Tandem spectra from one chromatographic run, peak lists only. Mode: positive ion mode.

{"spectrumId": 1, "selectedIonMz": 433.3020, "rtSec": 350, "mass": [151.9691, 175.9961, 179.0102, 190.1104, 194.9986, 195.1262, 196.9710, 197.0029, 198.9955, 212.9989, 217.0072, 228.9983, 247.0096, 263.0943, 267.0923, 283.0750, 292.1657, 295.0364, 295.7849, 296.1699, 307.1858, 315.1181, 321.1324, 350.9507, 352.1815, 364.1064, 388.2007, 392.7392, 392.8736, 392.9094, 399.0974, 408.9915, 431.1619, 431.4434, 433.3022], "ab": [9, 6, 6, 6, 9, 15, 7, 7, 11, 5, 9, 13, 11, 8, 10, 6, 6, 10, 7, 7, 6, 6, 5, 8, 10, 6, 9, 9, 7, 5, 8, 9, 14, 7, 100]}

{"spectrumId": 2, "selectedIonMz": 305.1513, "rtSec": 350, "mass": [115.9588, 163.0476, 180.1034, 193.0864, 195.9023, 237.8878, 262.8886, 262.9187, 264.8841, 267.0717, 280.8969, 282.9052, 300.9022, 305.1556], "ab": [5, 6, 7, 6, 5, 7, 4, 8, 6, 5, 12, 5, 10, 100]}

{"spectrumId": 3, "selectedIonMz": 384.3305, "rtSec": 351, "mass": [132.9850, 140.9807, 151.0260, 192.0721, 210.0836, 255.1559, 311.8221, 319.8477, 338.3424, 339.3329, 339.3629, 382.1292, 382.1523, 382.3368, 384.3297], "ab": [3, 3, 4, 3, 3, 4, 3, 5, 14, 4, 3, 4, 6, 3, 100]}

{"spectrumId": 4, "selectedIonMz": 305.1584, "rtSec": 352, "mass": [81.0656, 171.0317, 172.0168, 176.9885, 215.1144, 234.8967, 238.8971, 244.8966, 262.8894, 263.1629, 265.8889, 266.0839, 271.1400, 280.8910, 282.9043, 289.1765, 303.1014, 305.1565], "ab": [5, 5, 4, 4, 4, 9, 3, 5, 4, 5, 4, 4, 6, 4, 3, 4, 3, 100]}

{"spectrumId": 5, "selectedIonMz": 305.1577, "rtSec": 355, "mass": [113.0580, 128.9186, 205.0087, 207.0346, 216.8917, 221.8513, 240.8766, 253.8908, 263.9626, 276.2374, 280.8970, 282.8953, 303.3076, 305.1597], "ab": [6, 4, 5, 4, 5, 6, 3, 3, 4, 5, 8, 12, 6, 100]}

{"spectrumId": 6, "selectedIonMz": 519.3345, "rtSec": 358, "mass": [149.0560, 235.0451, 264.8281, 268.0022, 291.1189, 292.1171, 298.3501, 337.1008, 347.1745, 348.1823, 390.1811, 403.2406, 404.2473, 444.2628, 458.3170, 458.5451, 459.2374, 459.3021, 460.3104, 461.3111, 477.3010, 481.2806, 516.9640, 517.3049, 517.3427, 517.3739], "ab": [8, 26, 7, 6, 13, 6, 10, 6, 70, 31, 5, 67, 18, 5, 5, 7, 5, 100, 22, 7, 6, 6, 8, 6, 6, 6]}

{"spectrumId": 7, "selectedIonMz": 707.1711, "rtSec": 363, "mass": [92.0518, 115.9573, 140.9073, 223.0636, 224.0629, 225.0623, 227.0365, 267.0038, 298.0886, 300.0627, 343.0186, 355.0739, 356.0712, 357.0742, 359.0339, 361.0434, 365.1373, 371.0993, 371.1640, 372.1000, 373.0946, 374.1098, 407.9129, 429.0884, 430.0922, 431.0861, 445.1167, 445.1583, 446.1183, 448.1217, 449.1344, 467.3902, 468.8805, 693.2772, 705.0878, 707.1656], "ab": [2, 3, 3, 5, 5, 3, 4, 2, 4, 4, 3, 4, 4, 13, 5, 3, 3, 6, 3, 13, 13, 3, 3, 3, 6, 3, 2, 4, 11, 5, 3, 3, 2, 3, 3, 100]}

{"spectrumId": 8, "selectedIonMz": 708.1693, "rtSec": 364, "mass": [166.0574, 184.0721, 223.0631, 226.0644, 227.0535, 269.0981, 286.0060, 288.0038, 297.0689, 297.0808, 300.0605, 337.1074, 357.0344, 357.0756, 358.0714, 360.0233, 361.0344, 365.1402, 371.1001, 372.1103, 373.0904, 374.1012, 429.0899, 430.0923, 431.0860, 432.0848, 433.0805, 446.1228, 448.1072, 456.3636, 479.7791, 623.5166, 643.0942, 678.0267, 695.3240, 708.1699], "ab": [3, 3, 4, 4, 4, 2, 2, 2, 2, 3, 5, 6, 3, 6, 7, 3, 4, 9, 5, 8, 6, 5, 4, 3, 7, 3, 5, 2, 3, 3, 3, 2, 3, 3, 2, 100]}

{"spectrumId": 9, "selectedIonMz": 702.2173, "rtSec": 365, "mass": [149.0446, 167.0489, 173.0816, 222.9002, 223.0624, 224.0670, 225.0421, 266.9982, 281.0037, 281.0492, 283.0342, 285.0136, 297.0770, 298.0864, 299.0573, 301.0664, 337.1038, 341.0135, 342.0228, 355.0684, 356.0819, 357.0672, 358.0837, 359.0275, 360.0298, 361.0172, 371.0983, 372.0931, 373.0567, 373.0965, 374.0895, 380.1737, 429.0863, 430.0907, 445.1237, 447.1176], "ab": [7, 12, 12, 9, 46, 10, 19, 8, 8, 14, 7, 11, 44, 21, 11, 8, 16, 11, 7, 71, 14, 23, 7, 27, 12, 8, 100, 41, 7, 26, 15, 7, 29, 19, 76, 25]}

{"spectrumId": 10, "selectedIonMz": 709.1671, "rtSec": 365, "mass": [150.0405, 170.0629, 184.0720, 283.0168, 283.0486, 284.0489, 298.9378, 305.0219, 337.1036, 337.1328, 356.0681, 357.0706, 358.0573, 359.0174, 362.0245, 365.1417, 366.1253, 373.0984, 374.1045, 388.2207, 395.2446, 400.9029, 432.0914, 447.0663, 447.7238, 460.4653, 472.0546, 515.0925, 530.7658, 541.2954, 545.0062, 547.0089, 595.0402, 707.1681, 707.4108, 709.1689], "ab": [9, 9, 14, 8, 5, 6, 5, 9, 5, 8, 5, 5, 7, 5, 7, 18, 5, 7, 5, 7, 5, 10, 8, 5, 5, 9, 6, 7, 13, 5, 8, 6, 5, 100, 5, 47]}

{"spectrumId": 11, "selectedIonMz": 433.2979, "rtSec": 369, "mass": [78.0240, 80.9412, 113.0912, 169.0343, 171.1016, 178.9957, 179.9981, 180.9775, 182.9928, 194.9799, 197.0188, 197.9716, 198.0114, 210.9870, 213.0037, 214.9843, 215.9906, 229.0096, 234.8867, 249.0904, 267.0945, 270.0945, 272.8675, 282.1280, 282.9123, 283.1083, 317.0931, 328.8699, 364.1331, 370.7821, 381.1725, 408.3028, 413.0366, 413.9687, 417.0606, 433.2985], "ab": [11, 9, 9, 11, 9, 13, 6, 17, 19, 7, 10, 9, 7, 6, 8, 6, 7, 10, 6, 8, 7, 10, 7, 7, 10, 8, 8, 5, 6, 6, 8, 6, 7, 7, 6, 100]}

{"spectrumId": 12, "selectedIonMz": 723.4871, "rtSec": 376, "mass": [141.0903, 331.2570, 337.1122, 352.7441, 361.2817, 430.0902, 439.2071, 440.2110, 495.2594, 551.3256, 551.9296, 552.3007, 552.3320, 595.0300, 595.3217, 607.0464, 607.3954, 608.3970, 621.2891, 652.6726, 663.4572, 664.4569, 664.5258, 665.4513, 677.9765, 685.4413, 686.4432, 686.8708, 687.4409, 690.4894, 692.9978, 699.1365, 699.9557, 719.5397, 720.5604, 721.4441], "ab": [7, 6, 5, 8, 5, 5, 10, 6, 26, 40, 5, 6, 10, 8, 6, 8, 59, 25, 6, 11, 100, 53, 7, 10, 7, 45, 29, 11, 5, 9, 5, 5, 7, 6, 5, 9]}

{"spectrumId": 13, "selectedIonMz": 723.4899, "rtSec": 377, "mass": [174.0596, 294.1780, 327.0861, 362.2756, 365.1371, 400.2645, 422.9220, 437.0681, 439.2042, 452.7195, 495.2690, 496.2682, 523.7966, 551.3254, 552.3359, 553.3658, 607.3922, 608.3848, 609.3972, 617.9635, 626.4226, 630.8552, 661.4395, 663.4564, 664.4551, 664.9644, 665.4608, 666.4690, 678.9828, 685.3732, 685.4377, 686.4370, 692.4884, 703.4374, 715.0137, 723.4862], "ab": [3, 3, 4, 3, 3, 2, 3, 3, 9, 3, 30, 7, 3, 28, 9, 3, 33, 12, 4, 3, 2, 3, 3, 100, 50, 3, 16, 3, 3, 3, 34, 18, 2, 2, 3, 3]}

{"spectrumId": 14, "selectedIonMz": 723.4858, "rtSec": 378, "mass": [188.9025, 289.1479, 330.1114, 365.1365, 383.1375, 384.1523, 414.9809, 439.2076, 440.2101, 441.2299, 461.2582, 481.2485, 495.2639, 495.3419, 496.2719, 497.2739, 549.5338, 551.3298, 552.2328, 552.3353, 552.5313, 553.3040, 555.1310, 605.3459, 607.3931, 608.3964, 609.3965, 650.2809, 656.1441, 663.4537, 664.3406, 664.4584, 665.4631, 679.2537, 685.4320, 686.4363], "ab": [1, 2, 2, 4, 6, 2, 2, 7, 3, 2, 2, 2, 17, 2, 13, 2, 1, 38, 2, 13, 2, 3, 2, 2, 41, 13, 6, 2, 2, 100, 2, 46, 14, 2, 34, 10]}

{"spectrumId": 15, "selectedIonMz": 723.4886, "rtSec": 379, "mass": [383.1426, 384.1422, 439.2029, 440.1974, 495.2640, 496.2718, 551.3304, 552.3312, 553.3270, 607.3907, 608.3938, 609.3966, 663.4537, 664.4600, 665.4611, 685.4339, 686.4376], "ab": [3, 1, 4, 1, 11, 4, 17, 8, 2, 25, 9, 2, 100, 46, 11, 24, 6]}

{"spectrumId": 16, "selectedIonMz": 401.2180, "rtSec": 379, "mass": [133.9695, 152.9765, 163.0737, 247.9320, 263.0489, 278.0877, 349.9934, 351.7960, 352.6768, 353.1844, 353.6741, 353.9763, 354.1786, 354.6801, 356.1739, 356.9900, 357.9989, 358.9849, 359.9960, 360.2079, 361.1493, 365.2331, 367.9966, 368.9966, 373.9637, 375.7113, 378.0062, 378.9954, 379.0359, 380.7016, 387.0098, 389.7162, 390.7090, 399.2495, 399.3124, 401.2146], "ab": [8, 8, 19, 12, 8, 5, 5, 5, 100, 38, 30, 6, 23, 7, 6, 5, 5, 6, 7, 7, 8, 5, 41, 17, 6, 7, 76, 28, 7, 7, 22, 15, 7, 5, 23, 16]}

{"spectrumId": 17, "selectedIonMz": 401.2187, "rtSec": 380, "mass": [105.0275, 117.9541, 163.0734, 180.9456, 195.1305, 199.0590, 278.0786, 280.0494, 317.8908, 320.0180, 320.7965, 324.6504, 325.1458, 333.9509, 341.3661, 347.9678, 352.6805, 353.1805, 353.6863, 354.1768, 354.6846, 360.1989, 360.6964, 362.1778, 367.9434, 367.9946, 373.7042, 375.9955, 377.0045, 378.0007, 379.0002, 380.8268, 384.3317, 387.0042, 389.7133, 390.2069], "ab": [6, 5, 12, 5, 5, 10, 6, 5, 6, 5, 5, 8, 5, 6, 8, 8, 100, 23, 16, 30, 9, 18, 8, 5, 5, 29, 6, 7, 5, 29, 9, 6, 6, 17, 19, 21]}

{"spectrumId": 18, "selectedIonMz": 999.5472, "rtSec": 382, "mass": [108.0809, 274.1277, 335.2143, 337.1048, 338.0713, 338.1096, 338.1510, 338.2069, 339.1077, 408.7793, 528.1180, 531.0317, 655.3721, 685.4310, 686.4478, 817.9720, 843.1314, 861.9935, 934.9706, 954.0270], "ab": [4, 3, 2, 100, 3, 24, 3, 2, 3, 3, 2, 3, 3, 13, 9, 2, 3, 2, 3, 3]}

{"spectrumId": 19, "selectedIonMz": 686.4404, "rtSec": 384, "mass": [158.9843, 165.1691, 171.0625, 190.9101, 225.0638, 229.0847, 265.1631, 317.9824, 337.1107, 357.9339, 372.2208, 411.0371, 434.0050, 453.9873, 525.0596, 556.2053, 562.8375, 567.0453, 590.6782, 615.0752, 620.9717, 622.0614, 629.2658, 640.9419, 641.4194, 643.6006, 646.5901, 647.2876, 647.5113, 665.0760, 665.4578, 670.6325, 683.2310, 684.2342, 686.4395], "ab": [1, 2, 2, 3, 2, 2, 1, 2, 3, 2, 2, 1, 1, 1, 2, 2, 2, 2, 1, 2, 3, 2, 2, 2, 1, 1, 2, 2, 1, 1, 2, 3, 2, 2, 100]}

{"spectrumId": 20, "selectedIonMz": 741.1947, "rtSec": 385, "mass": [149.0401, 167.0547, 221.0811, 223.0734, 225.0398, 239.0938, 241.0926, 267.0026, 281.0533, 285.0056, 296.1002, 299.0632, 300.0648, 301.0593, 302.0561, 307.2178, 341.0135, 344.9756, 355.0736, 356.0711, 357.0688, 359.0290, 360.0269, 415.0385, 416.0385, 417.0414, 429.0911, 430.0935, 431.0902, 432.0859, 433.3051, 502.9998, 503.1143, 504.1100, 505.1085, 506.0953], "ab": [10, 6, 4, 4, 21, 19, 5, 5, 23, 3, 4, 100, 26, 9, 4, 4, 8, 8, 19, 7, 6, 22, 17, 22, 7, 5, 43, 15, 8, 5, 5, 4, 29, 17, 9, 4]}

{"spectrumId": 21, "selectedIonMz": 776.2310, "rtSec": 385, "mass": [110.0679, 147.0634, 167.0540, 173.1181, 222.0923, 223.0624, 224.0739, 225.0373, 225.0666, 240.1098, 281.0485, 285.0132, 297.0795, 297.9130, 299.0602, 300.0597, 341.0143, 342.0199, 355.0680, 356.0686, 357.0683, 358.0560, 359.0298, 371.1023, 372.1019, 373.1024, 407.0630, 429.0844, 430.0941, 445.1163, 446.1037, 479.0511, 503.1104, 504.1076, 506.1293, 741.2217], "ab": [6, 9, 11, 8, 7, 44, 7, 9, 8, 7, 17, 41, 8, 7, 37, 10, 12, 11, 75, 18, 29, 7, 36, 100, 60, 22, 6, 39, 20, 39, 11, 6, 17, 14, 8, 10]}

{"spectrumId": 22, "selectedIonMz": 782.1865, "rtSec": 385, "mass": [125.0704, 169.0557, 208.0428, 224.0721, 242.0900, 265.0203, 298.0828, 299.0119, 301.0611, 337.1062, 355.0673, 356.0669, 357.0652, 358.0649, 360.0283, 361.0330, 362.0463, 371.0966, 372.1012, 373.1014, 374.0940, 390.1097, 409.9821, 431.0584, 432.0981, 445.1318, 446.1292, 447.1211, 448.0992, 469.3186, 495.2518, 516.9833, 695.4277, 743.2390, 745.1879, 782.1871], "ab": [7, 10, 8, 8, 7, 10, 17, 9, 10, 13, 28, 29, 25, 12, 12, 11, 7, 15, 15, 50, 21, 11, 7, 8, 11, 8, 8, 27, 8, 9, 10, 7, 9, 8, 7, 100]}

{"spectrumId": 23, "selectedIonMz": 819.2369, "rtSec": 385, "mass": [91.0528, 147.0672, 167.0536, 223.0614, 224.0655, 225.0408, 226.9879, 239.0949, 281.0512, 285.0141, 299.0645, 300.0830, 346.9704, 355.0703, 357.0725, 359.0301, 360.0278, 361.0366, 371.0999, 372.0990, 373.1060, 379.0141, 415.0485, 416.0519, 429.0896, 431.0691, 445.1214, 446.1180, 503.1016, 504.1172, 505.1485, 538.1230, 603.2216, 741.2205, 742.2407, 802.2432], "ab": [8, 9, 12, 31, 22, 20, 8, 15, 27, 21, 28, 8, 8, 54, 10, 37, 11, 15, 100, 39, 19, 9, 11, 10, 61, 13, 34, 24, 30, 14, 8, 9, 8, 10, 10, 8]}

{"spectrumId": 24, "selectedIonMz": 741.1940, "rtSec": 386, "mass": [149.0407, 167.0522, 221.0890, 225.0462, 239.0950, 281.0509, 282.0443, 283.0469, 299.0616, 300.0629, 301.0589, 302.0614, 337.1003, 344.9846, 355.0723, 356.0742, 357.0712, 359.0281, 360.0275, 361.0323, 415.0320, 416.0389, 417.0401, 429.0884, 430.0943, 431.0840, 433.2980, 445.1245, 477.0110, 503.1080, 504.1059, 505.1088, 506.1041, 507.1053, 521.1079, 522.1207], "ab": [20, 8, 7, 10, 26, 27, 7, 4, 100, 31, 10, 4, 5, 5, 20, 15, 8, 31, 6, 7, 13, 7, 8, 53, 12, 10, 7, 6, 4, 46, 37, 16, 12, 4, 4, 4]}

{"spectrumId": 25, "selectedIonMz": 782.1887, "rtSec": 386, "mass": [124.0848, 125.0870, 148.0549, 149.0862, 221.2713, 223.0668, 226.0660, 240.0920, 281.0464, 285.0107, 286.0114, 288.0115, 297.0820, 299.0648, 338.1166, 355.0702, 356.0786, 357.0631, 358.0702, 360.0346, 361.0318, 371.1065, 372.1037, 373.1016, 374.1053, 374.1372, 429.1056, 432.0978, 437.2935, 447.1295, 448.1161, 507.1013, 589.2086, 697.8549, 779.2037, 782.1870], "ab": [12, 9, 8, 9, 7, 17, 7, 8, 8, 10, 13, 8, 12, 7, 17, 24, 9, 36, 10, 12, 12, 15, 26, 35, 15, 10, 16, 10, 7, 18, 22, 9, 7, 7, 8, 100]}

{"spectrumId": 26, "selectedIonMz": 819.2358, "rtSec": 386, "mass": [101.0548, 167.0508, 209.0099, 223.0609, 225.0493, 266.9991, 281.0533, 282.0549, 285.0048, 286.0064, 297.0838, 298.0878, 299.0635, 300.0672, 302.0662, 344.9732, 355.0332, 355.0692, 356.0717, 357.0748, 359.0372, 371.1009, 372.1082, 429.0846, 430.1005, 445.1205, 446.1181, 447.1212, 465.0703, 503.1090, 504.1066, 505.1151, 506.1117, 622.0403, 741.1937, 745.5717], "ab": [9, 13, 11, 33, 18, 11, 28, 11, 11, 9, 13, 18, 19, 18, 10, 10, 12, 33, 30, 13, 27, 100, 38, 34, 12, 36, 20, 19, 9, 17, 16, 15, 9, 10, 11, 10]}

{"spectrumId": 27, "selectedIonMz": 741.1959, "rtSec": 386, "mass": [149.0443, 167.0542, 194.9933, 208.0458, 221.0837, 225.0383, 239.0932, 281.0525, 285.0072, 295.1013, 299.0622, 300.0604, 301.0527, 341.0246, 344.9708, 355.0721, 356.0717, 357.0544, 359.0291, 360.0275, 370.1298, 414.4135, 415.0433, 417.0274, 429.0473, 429.0875, 430.0638, 430.0946, 431.0957, 432.1007, 503.1107, 504.1134, 505.1080, 506.1073, 563.5497, 666.5683], "ab": [30, 17, 11, 10, 14, 33, 46, 39, 13, 20, 92, 62, 35, 13, 11, 67, 13, 9, 75, 11, 10, 8, 23, 10, 8, 60, 12, 11, 22, 15, 100, 60, 21, 21, 9, 11]}

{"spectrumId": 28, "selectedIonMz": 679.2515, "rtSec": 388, "mass": [109.1038, 190.8951, 205.0626, 253.2929, 285.1259, 311.8930, 313.1446, 326.8492, 327.1272, 331.1933, 337.0438, 337.1064, 338.1142, 365.1362, 366.1427, 366.1620, 411.9699, 431.7684, 495.2626, 496.2663, 498.2845, 520.0522, 537.3323, 551.3254, 567.2242, 607.3764, 607.4327, 608.3549, 622.2833, 641.9985, 644.0187, 661.7094, 663.4493, 664.4338, 664.6232, 665.4641], "ab": [6, 5, 6, 5, 6, 5, 7, 6, 6, 7, 8, 50, 6, 100, 16, 15, 6, 6, 10, 11, 5, 7, 6, 13, 5, 6, 10, 6, 7, 6, 9, 9, 26, 6, 6, 5]}

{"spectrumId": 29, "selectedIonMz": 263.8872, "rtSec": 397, "mass": [111.0785, 138.9719, 213.8795, 217.8851, 221.1411, 222.8875, 230.8616, 234.9028, 235.8999, 236.9040, 237.8892, 239.8793, 240.8725, 252.9021, 258.8802, 261.9064, 262.0379, 262.1346, 262.1795], "ab": [7, 9, 7, 7, 8, 9, 6, 6, 13, 7, 6, 6, 7, 7, 5, 9, 5, 100, 6]}

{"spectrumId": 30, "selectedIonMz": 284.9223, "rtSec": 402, "mass": [89.0534, 116.9685, 118.9675, 130.9346, 162.9921, 192.8799, 194.8699, 199.1195, 203.9882, 210.8835, 215.8908, 220.8633, 228.8931, 229.0394, 230.8625, 231.8949, 232.8544, 233.9008, 234.9010, 235.8068, 235.8909, 238.8821, 239.8558, 243.8855, 244.8874, 251.9043, 252.9106, 253.9048, 261.8951, 262.8930, 263.8894, 264.8918, 279.9022, 280.9083, 281.9035, 283.1709], "ab": [8, 6, 7, 6, 7, 8, 9, 6, 7, 8, 6, 34, 7, 5, 14, 8, 7, 50, 6, 6, 17, 25, 8, 45, 8, 26, 5, 15, 100, 23, 5, 5, 41, 11, 17, 9]}

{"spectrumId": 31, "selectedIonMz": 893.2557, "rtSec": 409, "mass": [149.0399, 167.0562, 221.0831, 223.0645, 225.0414, 239.0978, 266.9977, 281.0507, 285.0081, 297.0836, 299.0625, 355.0702, 356.0730, 357.0649, 359.0276, 360.0263, 361.0237, 371.1013, 372.1031, 373.0976, 415.0386, 429.0914, 430.0901, 431.0928, 445.1207, 446.1223, 447.1219, 448.1165, 503.1120, 504.1140, 519.1503, 520.1390, 577.1227, 815.2188, 875.2518, 878.2406], "ab": [11, 10, 8, 17, 13, 12, 11, 18, 10, 24, 32, 100, 31, 23, 14, 9, 9, 54, 23, 20, 13, 31, 17, 9, 46, 15, 10, 9, 22, 12, 7, 8, 11, 9, 14, 7]}

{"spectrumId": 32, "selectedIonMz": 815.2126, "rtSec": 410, "mass": [149.0466, 167.0514, 207.0309, 221.0808, 225.0430, 239.0941, 240.0933, 241.1225, 243.0772, 266.9971, 281.0498, 282.0392, 285.0131, 295.1009, 299.0626, 300.0627, 301.0623, 326.9664, 341.0164, 355.0706, 356.0718, 357.0676, 359.0239, 360.0222, 373.0842, 415.0363, 417.0299, 418.9926, 429.0858, 430.0858, 431.0919, 503.1053, 504.1047, 577.1032, 577.1290, 578.1392], "ab": [6, 8, 5, 11, 14, 42, 5, 4, 5, 4, 27, 5, 12, 9, 54, 13, 6, 4, 6, 100, 45, 34, 14, 5, 9, 12, 8, 6, 23, 9, 6, 14, 7, 10, 13, 6]}

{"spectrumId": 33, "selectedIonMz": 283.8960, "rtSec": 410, "mass": [95.0838, 113.0584, 116.9676, 117.9547, 133.0775, 158.9595, 192.8741, 210.8806, 211.0820, 215.8904, 217.8819, 220.8660, 230.8633, 231.8672, 231.8840, 233.8989, 234.9048, 235.8921, 238.8780, 240.8637, 241.8929, 243.1196, 243.8852, 244.8669, 244.8916, 249.8363, 251.9123, 252.8872, 253.9021, 259.8934, 261.8952, 262.8900, 271.9243, 275.9214, 279.9081, 280.9070], "ab": [5, 6, 8, 5, 4, 4, 11, 7, 4, 12, 4, 6, 12, 4, 5, 29, 4, 4, 31, 6, 17, 4, 42, 6, 5, 4, 36, 10, 6, 10, 100, 14, 5, 6, 25, 6]}

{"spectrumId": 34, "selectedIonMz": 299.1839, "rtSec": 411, "mass": [85.0577, 127.0713, 132.9668, 228.0956, 233.8976, 235.8915, 240.1308, 257.1100, 279.2325, 282.2567, 283.1720, 284.1339, 299.1858], "ab": [5, 5, 6, 5, 7, 5, 6, 7, 5, 9, 6, 4, 100]}

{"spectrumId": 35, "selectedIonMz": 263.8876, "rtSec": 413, "mass": [83.0853, 116.9655, 136.9491, 138.9783, 141.1283, 210.8804, 212.8820, 217.8827, 218.8976, 219.8799, 232.8842, 233.9010, 236.8957, 243.8832, 246.8724, 252.9149, 253.8928, 258.8787, 261.8928, 262.1347, 263.8897], "ab": [5, 8, 7, 4, 4, 4, 3, 9, 6, 5, 5, 4, 6, 8, 4, 11, 6, 4, 4, 100, 14]}

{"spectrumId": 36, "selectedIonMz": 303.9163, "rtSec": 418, "mass": [110.1004, 133.9221, 169.9531, 174.9495, 191.8651, 191.8892, 193.8851, 195.8737, 212.9014, 220.8669, 222.9873, 233.8759, 233.9281, 234.8948, 236.9138, 238.8960, 244.8873, 250.8881, 251.8855, 252.8664, 252.8999, 261.8931, 262.8847, 263.8922, 264.8799, 267.8948, 279.9002, 280.8920, 281.9030, 281.9284, 282.8985, 298.9212, 299.8847], "ab": [15, 12, 18, 13, 12, 19, 12, 13, 11, 23, 14, 12, 16, 25, 32, 16, 36, 25, 17, 11, 24, 12, 62, 19, 18, 12, 17, 100, 24, 13, 41, 11, 12]}

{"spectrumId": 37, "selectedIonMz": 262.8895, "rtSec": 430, "mass": [115.9618, 117.9576, 148.9564, 183.9836, 197.9577, 209.8939, 210.8902, 211.1581, 212.8796, 215.8979, 220.8822, 220.9713, 221.1875, 233.9032, 234.2211, 234.9039, 235.8943, 238.8813, 240.8648, 240.9766, 242.8709, 243.8837, 244.8822, 245.8824, 251.9111, 252.8979, 253.9045, 256.8779, 257.9126, 261.1308], "ab": [1, 2, 1, 1, 2, 2, 1, 2, 2, 3, 4, 2, 1, 3, 2, 2, 2, 5, 2, 1, 2, 3, 2, 1, 3, 3, 3, 1, 2, 100]}

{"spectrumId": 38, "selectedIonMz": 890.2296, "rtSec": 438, "mass": [111.0586, 115.1092, 149.0364, 151.0572, 221.0786, 226.0336, 239.0957, 240.0942, 241.1201, 281.0434, 285.0116, 295.1011, 296.1070, 299.0646, 341.0212, 355.0701, 356.0707, 357.0138, 357.0799, 358.0757, 359.0281, 360.0222, 377.1502, 402.9995, 418.9980, 429.0106, 429.0896, 430.0873, 431.0909, 432.0867, 448.1156, 511.2258, 563.0764, 608.2032, 653.0975, 837.5190], "ab": [10, 10, 8, 11, 14, 8, 31, 16, 8, 9, 15, 13, 7, 10, 16, 81, 24, 7, 42, 14, 30, 15, 8, 10, 8, 8, 100, 19, 33, 12, 9, 8, 8, 9, 10, 8]}

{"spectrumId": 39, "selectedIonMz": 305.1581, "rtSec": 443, "mass": [74.9528, 138.1055, 196.9709, 202.8846, 214.2270, 229.9057, 233.9371, 234.8985, 235.8851, 246.8820, 250.8875, 252.9060, 253.9070, 254.9040, 261.1407, 264.8861, 280.8974, 280.9362, 281.8907, 282.8903, 283.8935, 286.9144, 298.9175, 303.2491, 305.1574], "ab": [5, 4, 3, 3, 3, 3, 5, 3, 3, 4, 4, 8, 3, 3, 3, 5, 11, 6, 4, 4, 6, 3, 8, 4, 100]}

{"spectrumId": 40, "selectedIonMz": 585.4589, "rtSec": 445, "mass": [169.0752, 174.9969, 185.0480, 190.8896, 193.9560, 202.8690, 245.0100, 245.9500, 267.0625, 289.1272, 313.2621, 333.2447, 338.1075, 343.0894, 346.3776, 357.9541, 374.7598, 390.0534, 390.7750, 427.1128, 429.9738, 452.8497, 457.1529, 468.9336, 473.2874, 509.5452, 533.7364, 541.2593, 544.9608, 574.2714, 582.2864], "ab": [88, 75, 68, 58, 45, 100, 63, 75, 63, 48, 45, 70, 68, 40, 48, 60, 58, 58, 48, 45, 40, 60, 40, 40, 45, 53, 43, 45, 50, 43, 40]}

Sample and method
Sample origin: Homo sapiens
MS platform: maXis
Sample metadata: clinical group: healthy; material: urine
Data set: DrugMetabolism
Repository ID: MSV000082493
